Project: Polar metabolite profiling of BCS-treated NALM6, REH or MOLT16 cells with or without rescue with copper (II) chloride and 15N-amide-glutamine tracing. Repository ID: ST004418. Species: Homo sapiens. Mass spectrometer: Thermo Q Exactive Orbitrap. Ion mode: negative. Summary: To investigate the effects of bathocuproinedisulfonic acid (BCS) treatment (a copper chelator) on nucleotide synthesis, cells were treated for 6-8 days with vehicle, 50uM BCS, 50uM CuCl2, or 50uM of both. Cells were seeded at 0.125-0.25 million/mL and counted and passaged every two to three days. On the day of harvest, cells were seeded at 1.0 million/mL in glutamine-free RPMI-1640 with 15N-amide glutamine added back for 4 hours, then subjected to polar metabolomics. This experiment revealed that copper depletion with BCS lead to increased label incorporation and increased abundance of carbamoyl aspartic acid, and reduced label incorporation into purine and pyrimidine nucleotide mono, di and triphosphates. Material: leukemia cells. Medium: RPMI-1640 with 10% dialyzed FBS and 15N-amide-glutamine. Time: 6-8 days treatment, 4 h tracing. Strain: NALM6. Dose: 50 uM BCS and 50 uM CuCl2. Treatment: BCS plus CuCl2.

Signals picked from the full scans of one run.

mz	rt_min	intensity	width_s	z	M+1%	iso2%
139.987	6.51	3.0e5	7	-	-	-
230.996	6.51	2.7e5	3	-	-	-
112.006	6.51	2.3e5	9	-	-	-
226.019	6.51	2.2e5	9	-	-	-
310.977	6.51	2.0e5	10	-	-	-
395.946	6.53	5.8e5	12	-	-	-
307.009	6.53	1.7e5	12	-	-	-
395.178	6.54	9.4e5	6	-	-	-
586.993	6.56	2.3e6	17	-	-	-
409.044	6.56	1.2e6	4	-	-	-
153.994	6.56	1.1e6	7	-	-	-
395.941	6.56	7.8e5	7	-	-	-
152.986	6.56	7.2e5	7	-	-	-
246.024	6.56	6.6e5	3	-	-	-
277.990	6.56	6.6e5	4	-	-	-
365.994	6.56	6.5e5	11	-	-	-
306.967	6.56	6.3e5	10	-	-	-
395.015	6.56	5.9e5	2	-	-	-
321.985	6.56	5.9e5	6	-	-	-
316.040	6.56	5.8e5	6	-	-	-
379.979	6.56	5.2e5	9	-	-	-
289.038	6.56	4.5e5	4	-	-	-
396.934	6.56	4.0e5	19	-	-	-
395.052	6.56	3.9e5	3	-	-	-
306.962	6.56	3.9e5	13	-	-	-
261.011	6.56	3.4e5	4	-	-	-
123.010	6.56	3.2e5	42	-	-	-
472.944	6.56	2.6e5	9	-	-	-
321.001	6.56	2.5e5	9	-	-	-
373.022	6.56	2.2e5	4	-	-	-
135.022	6.56	2.1e5	9	-	-	-
382.982	6.56	2.1e5	17	-	-	-
156.003	6.56	2.0e5	7	-	-	-
277.017	6.56	2.0e5	4	-	-	-
153.948	6.56	1.9e5	6	-	-	-
174.003	6.56	1.8e5	6	-	-	-
245.031	6.56	1.7e5	4	-	-	-
244.008	6.56	1.7e5	9	-	-	-
259.999	6.56	1.7e5	5	-	-	-
271.035	6.56	1.4e5	27	-	-	-
